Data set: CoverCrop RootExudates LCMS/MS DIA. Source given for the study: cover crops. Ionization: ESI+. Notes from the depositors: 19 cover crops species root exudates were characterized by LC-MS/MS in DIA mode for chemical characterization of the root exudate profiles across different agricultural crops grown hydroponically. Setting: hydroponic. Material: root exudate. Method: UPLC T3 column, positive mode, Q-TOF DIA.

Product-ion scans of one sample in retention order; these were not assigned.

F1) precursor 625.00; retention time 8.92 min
ProductMz|Abund
123.0804|202
270.3154|177
283.2629|1000
284.2671|176
327.1563|137
402.3571|223
431.2902|156
447.2710|159
511.2504|554
512.2556|141

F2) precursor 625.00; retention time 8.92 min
ProductMz|Abund
112.1120|234
121.1006|223
123.0806|426
270.3157|623
283.2630|961
402.3572|228
431.2892|350
447.2701|322
511.2514|1000
512.2549|230

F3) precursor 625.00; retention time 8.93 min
ProductMz|Abund
112.1121|271
119.0854|233
123.0807|447
270.3154|878
283.2628|430
344.3297|244
431.2888|358
447.2694|341
491.2961|245
511.2509|1000

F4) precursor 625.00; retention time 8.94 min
ProductMz|Abund
109.1011|293
112.1123|292
123.0806|551
128.0624|292
270.3159|953
344.3307|333
431.2836|320
447.2714|368
505.3105|313
511.2511|1000

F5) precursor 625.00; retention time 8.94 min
ProductMz|Abund
109.1012|298
121.1007|300
123.0804|613
270.3153|744
344.3304|375
376.1734|290
447.2711|398
449.2863|280
491.2968|320
511.2514|1000

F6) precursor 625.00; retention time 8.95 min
ProductMz|Abund
109.1012|338
121.1009|355
123.0801|646
270.3157|541
439.2308|490
441.2266|400
447.2701|387
461.2846|327
511.2511|1000
597.2908|333

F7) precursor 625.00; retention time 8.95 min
ProductMz|Abund
109.1012|316
121.1003|312
123.0804|588
270.3155|301
439.2297|1000
441.2257|394
447.2711|343
505.3106|288
511.2506|836
597.2883|322

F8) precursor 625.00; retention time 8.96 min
ProductMz|Abund
123.0805|279
391.2440|162
439.2299|1000
440.2342|212
441.2284|170
447.2709|160
491.2947|159
505.3128|155
511.2512|344
597.2884|217

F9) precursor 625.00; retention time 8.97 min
ProductMz|Abund
123.0805|203
128.0622|106
327.1567|129
439.2294|1000
440.2336|239
441.2315|105
447.2729|108
475.3146|131
511.2519|189
597.2888|148

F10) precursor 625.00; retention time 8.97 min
ProductMz|Abund
121.1009|85
123.0804|138
128.0623|111
327.1566|181
439.2297|1000
440.2333|212
447.2705|88
475.3150|97
511.2508|103
597.2878|102

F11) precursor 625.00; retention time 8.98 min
ProductMz|Abund
91.0543|114
123.0805|123
128.0619|148
327.1562|251
332.3304|179
439.2297|1000
440.2336|223
447.2710|93
475.3130|91
597.2888|103

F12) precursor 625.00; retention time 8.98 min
ProductMz|Abund
91.0543|166
123.0803|135
128.0618|195
240.2684|120
327.1560|342
332.3303|297
439.2292|1000
440.2332|204
447.2697|96
597.2880|98

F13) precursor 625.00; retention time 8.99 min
ProductMz|Abund
91.0543|213
123.0803|159
128.0617|275
143.0851|135
240.2685|154
327.1562|538
332.3307|377
403.2448|173
439.2294|1000
440.2331|214

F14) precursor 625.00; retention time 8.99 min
ProductMz|Abund
91.0544|269
123.0804|197
128.0620|406
143.0854|232
284.3315|193
327.1567|865
332.3310|352
403.2455|286
439.2299|1000
440.2338|217

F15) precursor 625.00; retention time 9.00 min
ProductMz|Abund
91.0540|244
115.0542|207
128.0618|499
141.0699|248
143.0850|286
157.1004|266
213.1270|200
327.1562|1000
403.2450|251
439.2292|689

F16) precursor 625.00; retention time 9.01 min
ProductMz|Abund
91.0542|194
115.0543|216
128.0619|478
141.0698|262
143.0849|286
157.1008|260
213.1275|203
327.1563|1000
328.1599|188
439.2295|437

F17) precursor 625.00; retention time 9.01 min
ProductMz|Abund
115.0541|205
128.0619|505
141.0697|267
142.0768|177
143.0849|268
157.1007|250
213.1270|206
327.1559|1000
328.1591|197
439.2292|351

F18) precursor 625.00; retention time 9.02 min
ProductMz|Abund
115.0544|186
128.0619|469
141.0697|229
143.0849|252
157.1008|228
213.1272|179
319.2237|180
327.1563|1000
328.1596|193
439.2296|302

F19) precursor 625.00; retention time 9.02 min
ProductMz|Abund
98.9841|193
115.0544|163
128.0620|412
141.0699|192
143.0849|218
157.1009|188
319.2240|189
327.1563|1000
328.1595|181
439.2302|308

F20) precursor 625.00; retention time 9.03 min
ProductMz|Abund
98.9841|351
128.0621|387
143.0849|205
289.1540|264
296.2944|177
319.2241|187
327.1563|1000
328.1599|177
420.1984|199
439.2304|365

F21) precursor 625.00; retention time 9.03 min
ProductMz|Abund
80.9738|207
98.9842|623
128.0619|367
143.0851|194
289.1541|458
296.2944|396
319.2241|228
327.1562|1000
420.1984|233
439.2304|517

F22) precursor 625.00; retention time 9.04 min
ProductMz|Abund
80.9737|321
98.9842|1000
123.0804|351
128.0618|411
289.1536|696
296.2946|991
319.2238|306
327.1563|955
439.2302|895
605.3817|323

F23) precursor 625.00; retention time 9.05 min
ProductMz|Abund
98.9841|621
123.0803|290
128.0621|203
289.1536|396
296.2946|1000
319.2231|198
327.1561|399
367.1524|320
439.2305|700
605.3818|349

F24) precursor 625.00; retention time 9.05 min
ProductMz|Abund
98.9842|424
123.0801|328
289.1535|226
296.2944|1000
297.2978|187
327.1561|189
361.1355|202
367.1515|473
439.2301|675
605.3823|455

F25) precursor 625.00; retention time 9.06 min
ProductMz|Abund
98.9842|288
109.1013|265
121.1004|249
123.0804|465
296.2942|1000
361.1355|385
367.1523|924
439.2294|975
447.2714|272
605.3838|776

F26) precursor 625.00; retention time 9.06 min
ProductMz|Abund
109.1012|249
121.1006|267
123.0806|524
279.0932|225
296.2946|542
361.1353|400
367.1521|966
439.2298|1000
605.3839|949
606.3891|292

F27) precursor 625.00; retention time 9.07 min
ProductMz|Abund
123.0803|417
128.0622|240
157.1010|236
296.2952|214
361.1357|377
367.1523|811
439.2305|851
447.2709|214
605.3849|1000
606.3868|325

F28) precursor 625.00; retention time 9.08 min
ProductMz|Abund
123.0803|372
128.0620|375
143.0850|285
157.1008|393
361.1353|277
367.1519|699
439.2303|670
464.2269|375
605.3848|1000
606.3886|297

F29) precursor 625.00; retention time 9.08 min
ProductMz|Abund
123.0804|323
128.0620|517
141.0698|331
143.0848|401
157.1006|564
367.1519|522
439.2295|519
464.2249|667
605.3843|1000
606.3882|304

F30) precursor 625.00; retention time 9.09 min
ProductMz|Abund
115.0542|333
128.0617|624
141.0698|418
143.0849|495
157.1006|623
367.1517|375
439.2298|507
464.2248|951
523.2515|352
605.3845|1000

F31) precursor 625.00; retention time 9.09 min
ProductMz|Abund
115.0541|343
128.0618|644
129.0690|319
141.0698|421
143.0847|501
157.1007|636
439.2299|557
464.2245|1000
523.2513|367
605.3851|981

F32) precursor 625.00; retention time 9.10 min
ProductMz|Abund
115.0546|344
128.0620|654
129.0688|338
141.0698|433
143.0848|476
157.1006|564
439.2292|642
464.2242|854
523.2508|407
605.3845|1000

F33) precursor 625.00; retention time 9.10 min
ProductMz|Abund
115.0543|323
128.0618|627
141.0701|364
143.0851|425
157.1007|476
327.1562|358
439.2301|695
464.2246|572
523.2511|459
605.3851|1000

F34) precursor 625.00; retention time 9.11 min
ProductMz|Abund
128.0619|543
129.0691|308
141.0695|306
143.0847|351
157.1006|414
327.1565|371
439.2299|680
523.2509|504
605.3849|1000
606.3890|303

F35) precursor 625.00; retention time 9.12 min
ProductMz|Abund
128.0619|425
129.0689|252
141.0701|243
143.0848|264
157.1009|293
327.1563|327
439.2299|649
523.2515|428
605.3849|1000
606.3888|304

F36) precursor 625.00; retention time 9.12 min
ProductMz|Abund
123.0804|236
128.0619|374
129.0690|211
143.0851|200
157.1003|205
327.1555|258
439.2296|657
523.2506|372
605.3846|1000
606.3868|307

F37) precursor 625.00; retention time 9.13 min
ProductMz|Abund
95.0858|174
123.0804|250
128.0621|280
327.1563|189
415.2104|269
439.2300|671
508.2521|306
523.2510|272
605.3851|1000
606.3881|295

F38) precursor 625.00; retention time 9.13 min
ProductMz|Abund
95.0859|226
123.0805|289
128.0617|282
207.0650|230
415.2092|429
439.2295|833
508.2509|798
523.2516|253
605.3846|1000
606.3882|311

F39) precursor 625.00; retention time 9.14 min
ProductMz|Abund
123.0805|203
207.0647|253
413.1224|210
415.2093|345
439.2301|640
508.2505|1000
509.2543|254
523.2511|201
605.3842|678
606.3870|192

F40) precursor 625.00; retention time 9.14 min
ProductMz|Abund
123.0805|175
207.0655|268
413.1225|193
415.2095|231
439.2302|490
508.2509|1000
509.2552|241
523.2513|186
605.3844|441
606.3888|133

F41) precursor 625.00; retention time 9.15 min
ProductMz|Abund
123.0806|185
207.0651|296
413.1226|234
415.2100|164
439.2303|512
508.2508|1000
509.2553|248
523.2514|218
605.3845|390
619.1799|141

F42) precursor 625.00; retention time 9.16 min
ProductMz|Abund
123.0804|241
149.0234|177
207.0649|399
413.1219|324
439.2301|656
508.2509|1000
509.2553|246
523.2509|275
605.3838|460
619.1801|192

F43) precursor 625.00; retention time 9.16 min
ProductMz|Abund
123.0807|419
149.0238|265
207.0651|580
413.1228|432
439.2301|1000
508.2514|866
523.2518|345
525.2674|275
605.3830|645
619.1798|265

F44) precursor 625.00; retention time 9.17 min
ProductMz|Abund
109.1013|264
123.0808|458
207.0652|534
327.1564|321
413.1219|378
439.2306|1000
508.2510|399
523.2525|265
525.2661|352
605.3834|633

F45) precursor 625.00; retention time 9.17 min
ProductMz|Abund
121.1007|298
123.0804|570
207.0657|409
210.0872|307
327.1556|463
439.2304|1000
505.3114|307
525.2668|409
552.2769|577
605.3818|563

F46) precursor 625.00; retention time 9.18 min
ProductMz|Abund
121.1008|228
123.0808|411
210.0869|257
327.1567|435
439.2309|637
505.3120|287
525.2664|385
552.2777|1000
553.2831|325
605.3829|359

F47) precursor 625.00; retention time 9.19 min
ProductMz|Abund
123.0807|268
210.0870|167
327.1559|222
439.2312|344
450.2465|163
505.3140|147
525.2663|234
552.2780|1000
553.2814|279
605.3791|188

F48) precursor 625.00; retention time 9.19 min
ProductMz|Abund
123.0805|225
210.0863|126
327.1552|146
439.2312|294
450.2482|158
505.3119|130
523.2511|122
525.2675|202
552.2769|1000
553.2794|282

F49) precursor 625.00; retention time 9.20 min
ProductMz|Abund
109.1015|142
121.1011|153
123.0807|264
439.2305|407
450.2472|143
505.3137|137
523.2514|162
525.2661|221
552.2768|1000
553.2809|275

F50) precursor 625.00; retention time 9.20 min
ProductMz|Abund
121.1007|226
123.0805|387
439.2303|713
505.3131|206
523.2530|268
525.2682|309
552.2772|1000
553.2827|293
605.3345|282
611.3056|239

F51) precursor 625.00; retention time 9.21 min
ProductMz|Abund
123.0807|433
357.1468|318
439.2303|1000
505.3134|266
523.2511|361
525.2676|345
552.2786|595
596.3043|375
605.3337|322
611.3027|320

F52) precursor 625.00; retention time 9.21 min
ProductMz|Abund
123.0805|475
351.1290|397
357.1463|624
439.2297|1000
523.2523|387
525.2663|365
552.2794|312
596.3039|865
597.3083|298
611.3026|331

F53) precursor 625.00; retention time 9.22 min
ProductMz|Abund
123.0804|404
351.1292|502
357.1464|814
392.1566|225
439.2293|539
523.2506|272
525.2672|250
596.3036|1000
597.3071|323
611.3051|233

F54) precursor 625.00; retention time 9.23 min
ProductMz|Abund
123.0804|347
201.0461|206
351.1296|577
357.1469|955
392.1564|239
439.2307|294
523.2521|291
525.2682|188
596.3032|1000
597.3068|303

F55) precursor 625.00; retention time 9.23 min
ProductMz|Abund
123.0806|323
201.0467|198
279.0940|181
351.1300|607
357.1465|1000
392.1560|280
439.2300|183
523.2523|327
596.3035|771
597.3082|247

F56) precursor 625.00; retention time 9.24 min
ProductMz|Abund
121.1012|156
123.0802|305
351.1300|625
357.1466|1000
358.1508|167
376.1800|156
392.1555|232
413.1937|189
523.2507|343
596.3037|487

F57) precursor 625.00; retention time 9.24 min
ProductMz|Abund
123.0803|270
201.0468|158
279.0933|159
351.1300|573
357.1471|1000
392.1564|245
413.1938|189
415.2110|218
523.2522|344
596.3052|219

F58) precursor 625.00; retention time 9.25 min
ProductMz|Abund
95.0860|180
123.0800|310
201.0468|176
351.1302|632
357.1465|1000
392.1560|270
413.1942|175
415.2095|424
439.2312|173
523.2525|353

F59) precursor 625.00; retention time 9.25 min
ProductMz|Abund
123.0803|288
201.0467|176
251.1432|167
279.0933|166
351.1303|595
357.1467|1000
392.1566|250
415.2093|623
439.2308|212
523.2521|310

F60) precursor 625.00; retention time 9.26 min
ProductMz|Abund
123.0805|336
251.1424|179
279.0934|172
351.1298|625
357.1468|1000
392.1564|247
415.2091|801
416.2125|188
439.2306|222
523.2505|287

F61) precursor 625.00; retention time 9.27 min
ProductMz|Abund
123.0804|314
201.0466|180
251.1429|205
351.1296|602
357.1469|1000
392.1556|222
415.2094|991
416.2119|216
439.2310|204
523.2514|316

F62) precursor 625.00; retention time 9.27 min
ProductMz|Abund
121.1009|167
123.0808|324
158.1541|326
201.0460|190
351.1295|618
357.1467|972
392.1563|222
415.2093|1000
416.2124|229
523.2514|367

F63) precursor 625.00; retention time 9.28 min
ProductMz|Abund
123.0806|344
158.1538|507
201.0468|191
279.0939|175
351.1299|656
357.1468|1000
392.1560|218
415.2089|900
416.2135|197
523.2512|444

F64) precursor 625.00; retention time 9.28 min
ProductMz|Abund
109.1012|169
121.1009|177
123.0803|328
158.1541|550
201.0464|181
351.1301|683
357.1465|1000
392.1565|195
415.2097|726
523.2509|501

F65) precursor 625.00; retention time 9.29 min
ProductMz|Abund
123.0806|395
158.1541|479
201.0463|209
279.0943|188
351.1298|738
357.1468|1000
358.1514|177
392.1574|214
415.2091|545
523.2512|519

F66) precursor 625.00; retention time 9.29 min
ProductMz|Abund
123.0805|339
158.1543|292
201.0461|187
279.0937|168
351.1294|689
357.1467|1000
358.3643|241
392.1557|202
415.2087|453
523.2509|522

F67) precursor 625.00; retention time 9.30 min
ProductMz|Abund
121.1006|188
123.0804|346
201.0463|217
279.0938|198
351.1295|699
357.1469|1000
358.3650|736
392.1566|188
415.2098|390
523.2513|523

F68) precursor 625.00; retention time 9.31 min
ProductMz|Abund
123.0805|257
201.0469|148
279.0942|131
351.1301|548
357.1467|764
358.3667|1000
359.3707|209
392.1569|134
415.2104|274
523.2511|368

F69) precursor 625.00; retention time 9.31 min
ProductMz|Abund
123.0808|213
201.0464|130
235.1686|200
262.1445|158
351.1295|428
357.1469|649
358.3667|1000
359.3706|215
415.2097|207
523.2509|291

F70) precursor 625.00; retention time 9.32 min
ProductMz|Abund
123.0806|251
179.1063|188
235.1696|538
262.1440|396
351.1297|528
357.1466|764
358.3671|1000
359.3707|233
415.2104|237
523.2518|356

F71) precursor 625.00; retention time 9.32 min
ProductMz|Abund
123.0808|280
179.1064|339
235.1692|1000
262.1439|735
277.1805|286
351.1297|600
357.1469|855
358.3666|759
415.2104|220
523.2515|291

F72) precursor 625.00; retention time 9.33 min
ProductMz|Abund
123.0804|193
179.1063|324
235.1690|1000
236.1722|165
246.1121|170
262.1436|755
277.1796|256
351.1297|414
357.1470|635
358.3668|267

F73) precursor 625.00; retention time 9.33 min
ProductMz|Abund
123.0805|175
179.1062|324
235.1691|1000
236.1722|156
246.1125|174
247.1201|151
262.1439|772
277.1799|283
351.1297|380
357.1467|549

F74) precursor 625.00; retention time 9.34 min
ProductMz|Abund
123.0805|177
179.1066|316
235.1693|1000
236.1718|165
246.1126|161
262.1440|742
277.1801|260
351.1298|406
357.1468|609
611.3034|182

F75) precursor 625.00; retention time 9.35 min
ProductMz|Abund
123.0807|252
179.1060|327
235.1691|1000
246.1129|172
247.1218|171
262.1441|753
277.1800|275
351.1298|554
357.1466|833
611.3032|344

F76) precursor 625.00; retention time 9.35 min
ProductMz|Abund
123.0805|331
179.1066|245
201.0467|201
235.1690|675
262.1441|552
326.3773|259
351.1299|636
357.1465|1000
523.2524|294
611.3033|477

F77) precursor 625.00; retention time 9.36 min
ProductMz|Abund
91.0547|211
123.0804|283
235.1690|293
262.1451|236
324.3260|220
326.3778|330
351.1296|536
357.1466|1000
523.2515|315
611.3033|492

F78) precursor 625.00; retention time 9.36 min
ProductMz|Abund
91.0544|211
123.0808|334
201.0469|205
324.3257|393
326.3779|284
351.1299|507
357.1465|1000
415.2096|312
523.2521|306
611.3032|485

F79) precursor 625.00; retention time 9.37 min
ProductMz|Abund
91.0544|221
93.0697|209
123.0804|332
270.3160|225
324.3260|609
351.1305|476
357.1473|1000
415.2100|527
523.2513|234
611.3042|564

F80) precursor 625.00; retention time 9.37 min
ProductMz|Abund
91.0544|252
121.1005|225
123.0807|378
270.3155|323
324.3255|805
351.1304|501
357.1465|1000
369.3828|290
415.2090|935
611.3036|705

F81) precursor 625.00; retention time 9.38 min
ProductMz|Abund
123.0807|293
201.0465|198
270.3158|239
324.3256|628
351.1305|336
357.1466|632
369.3841|249
415.2090|1000
416.2121|222
611.3031|667

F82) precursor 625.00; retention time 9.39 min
ProductMz|Abund
123.0805|262
251.1435|189
324.3257|503
351.1296|279
357.1473|501
369.3841|196
415.2093|1000
416.2123|223
611.3033|616
612.3076|185

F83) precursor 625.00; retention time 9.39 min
ProductMz|Abund
123.0805|299
319.1873|196
324.3259|391
351.1300|255
357.1466|426
415.2100|1000
416.2131|218
451.2313|263
611.3041|732
612.3081|229

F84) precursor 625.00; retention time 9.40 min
ProductMz|Abund
123.0807|372
134.0969|241
319.1877|303
324.3261|298
351.1303|240
357.1467|381
415.2092|1000
451.2303|504
611.3033|836
612.3083|255

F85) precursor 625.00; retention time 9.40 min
ProductMz|Abund
123.0807|437
134.0972|294
319.1885|450
324.3255|259
357.1471|428
357.2603|295
415.2098|993
451.2297|938
611.3030|1000
612.3064|298

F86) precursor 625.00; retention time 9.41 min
ProductMz|Abund
123.0806|372
134.0968|217
296.2552|226
319.1882|390
357.1476|272
357.2592|250
415.2097|711
451.2294|1000
611.3030|769
612.3082|252

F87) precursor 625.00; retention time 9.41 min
ProductMz|Abund
123.0806|292
296.2551|220
319.1896|235
357.1468|181
401.2850|219
415.2098|556
451.2295|1000
452.2343|221
611.3031|678
612.3080|203

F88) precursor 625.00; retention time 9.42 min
ProductMz|Abund
119.0857|165
123.0805|294
201.0465|153
296.2546|227
401.2846|274
415.2093|447
451.2299|1000
452.2329|194
611.3030|733
612.3065|207

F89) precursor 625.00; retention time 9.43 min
ProductMz|Abund
123.0805|326
201.0471|182
279.0929|183
401.2846|290
415.2111|378
451.2300|1000
452.2336|213
505.3113|173
611.3035|770
612.3079|246

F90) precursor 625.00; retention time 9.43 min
ProductMz|Abund
121.1010|222
123.0807|372
201.0464|239
279.0941|250
401.2853|356
415.2100|255
451.2299|1000
452.2326|204
611.3033|867
612.3094|267

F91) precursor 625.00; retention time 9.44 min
ProductMz|Abund
109.1011|247
121.1003|263
123.0804|531
201.0457|318
279.0932|303
357.1465|355
401.2837|406
451.2300|998
611.3032|1000
612.3068|295

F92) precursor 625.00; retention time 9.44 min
ProductMz|Abund
123.0801|679
201.0464|423
279.0937|401
351.1300|425
357.1466|699
401.2849|538
419.2424|453
451.2300|810
611.3025|1000
612.3080|319

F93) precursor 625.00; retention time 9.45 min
ProductMz|Abund
123.0807|625
201.0463|336
279.0934|322
351.1298|711
357.1463|1000
365.1373|328
401.2853|636
419.2415|704
451.2310|621
611.3030|854

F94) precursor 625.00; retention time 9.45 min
ProductMz|Abund
123.0808|416
201.0467|251
279.0935|231
351.1297|734
357.1465|1000
401.2855|380
419.2409|666
445.3091|269
451.2298|335
611.3030|459

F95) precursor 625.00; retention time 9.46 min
ProductMz|Abund
123.0806|340
201.0462|203
279.0942|194
351.1299|733
357.1468|1000
401.2872|271
419.2408|570
445.3100|310
451.2304|246
611.3023|349

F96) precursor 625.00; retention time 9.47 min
ProductMz|Abund
123.0803|301
201.0462|195
236.1637|288
279.0938|209
351.1292|732
357.1463|1000
401.2825|165
419.2403|447
445.3099|307
611.3033|304

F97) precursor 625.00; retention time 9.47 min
ProductMz|Abund
123.0804|299
201.0464|198
221.1400|180
236.1643|419
279.0948|172
351.1295|696
357.1468|1000
419.2424|296
445.3103|253
611.3036|272

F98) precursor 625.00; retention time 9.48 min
ProductMz|Abund
123.0804|269
201.0465|194
221.1405|210
236.1639|469
279.0934|230
351.1298|708
357.1464|1000
358.1500|160
445.3087|239
611.3035|263

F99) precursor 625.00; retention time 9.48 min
ProductMz|Abund
123.0807|302
201.0466|208
221.1406|205
236.1642|471
279.0939|190
351.1298|719
357.1469|1000
358.1508|162
445.3096|263
611.3044|213

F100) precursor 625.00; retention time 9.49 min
ProductMz|Abund
123.0804|323
201.0462|195
236.1642|356
279.0934|189
351.1296|676
357.1466|1000
445.3092|296
451.2299|207
463.2665|246
489.3297|208

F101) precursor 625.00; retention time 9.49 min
ProductMz|Abund
123.0807|336
201.0460|217
236.1638|227
279.0935|200
351.1299|682
357.1467|1000
445.3092|333
451.2305|305
463.2672|560
489.3341|255

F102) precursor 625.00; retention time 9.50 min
ProductMz|Abund
123.0804|339
201.0460|240
279.0927|202
351.1295|637
357.1465|1000
445.3105|317
451.2294|405
463.2664|868
464.2704|217
489.3324|337

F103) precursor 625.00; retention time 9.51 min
ProductMz|Abund
119.0857|201
123.0801|312
317.2085|231
351.1294|516
357.1464|807
361.2342|277
451.2303|354
463.2663|1000
464.2703|227
489.3328|340

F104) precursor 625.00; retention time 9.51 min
ProductMz|Abund
123.0810|300
317.2081|350
351.1305|449
357.1471|745
361.2346|520
390.1898|186
451.2298|323
463.2665|1000
464.2711|239
489.3333|301

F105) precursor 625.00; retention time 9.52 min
ProductMz|Abund
91.0544|234
123.0807|389
277.2162|290
317.2077|643
351.1312|500
357.1469|836
361.2346|924
451.2301|338
463.2671|1000
489.3334|391

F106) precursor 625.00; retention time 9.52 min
ProductMz|Abund
123.0811|405
277.2167|280
317.2081|646
351.1314|405
357.1464|677
361.2348|1000
451.2299|316
463.2674|631
489.3340|362
533.3613|284

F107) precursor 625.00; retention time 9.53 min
ProductMz|Abund
123.0807|400
277.2180|264
317.2078|573
351.1309|361
357.1473|662
361.2343|1000
451.2312|355
463.2672|335
489.3337|407
533.3611|394

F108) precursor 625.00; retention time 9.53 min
ProductMz|Abund
123.0806|528
317.2083|485
351.1299|371
357.1463|670
361.2344|1000
451.2298|520
489.3334|412
507.2937|574
533.3607|551
539.2827|309

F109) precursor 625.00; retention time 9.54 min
ProductMz|Abund
123.0802|481
201.0468|343
357.1472|534
361.2347|690
434.2145|330
451.2300|642
489.3338|351
507.2943|1000
533.3613|510
539.2823|362

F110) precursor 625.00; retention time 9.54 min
ProductMz|Abund
123.0805|364
201.0469|227
357.1471|314
361.2337|315
434.2157|351
451.2301|495
507.2934|1000
508.2972|282
533.3615|351
539.2819|307

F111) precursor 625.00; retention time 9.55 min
ProductMz|Abund
123.0805|358
357.1465|245
405.2607|314
434.2148|444
451.2306|456
507.2928|1000
508.2946|241
533.3584|308
539.2819|340
577.3875|267

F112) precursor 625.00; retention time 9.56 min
ProductMz|Abund
123.0806|373
357.1475|265
405.2608|766
415.2093|303
434.2152|608
451.2306|534
507.2927|1000
533.3620|305
539.2819|401
577.3862|350

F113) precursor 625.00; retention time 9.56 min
ProductMz|Abund
123.0809|222
405.2609|1000
406.2646|210
415.2099|299
434.2150|470
451.2304|419
507.2937|430
533.3600|181
539.2828|241
577.3871|231

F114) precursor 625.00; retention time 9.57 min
ProductMz|Abund
311.2944|151
405.2610|1000
406.2638|231
415.2097|219
434.2148|302
451.2299|299
507.2950|167
515.2642|140
539.2829|141
577.3864|142

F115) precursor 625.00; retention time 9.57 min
ProductMz|Abund
311.2941|573
312.2979|110
405.2603|1000
406.2641|225
415.2099|155
430.3880|149
434.2146|218
451.2296|256
515.2625|152
551.3185|162

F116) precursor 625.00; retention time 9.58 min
ProductMz|Abund
311.2943|1000
312.2979|212
405.2608|665
406.2644|152
430.3889|307
431.3918|79
434.2153|131
451.2304|149
515.2619|113
551.3194|151

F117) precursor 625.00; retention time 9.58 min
ProductMz|Abund
311.2942|1000
312.2978|206
405.2607|333
406.2640|74
427.2089|98
430.3884|301
431.3918|84
434.2148|79
515.2618|73
551.3180|95

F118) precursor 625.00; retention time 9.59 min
ProductMz|Abund
311.2943|1000
312.2978|207
405.2609|197
421.2328|50
427.2087|171
430.3885|304
431.3925|81
434.2147|68
515.2626|54
551.3187|80
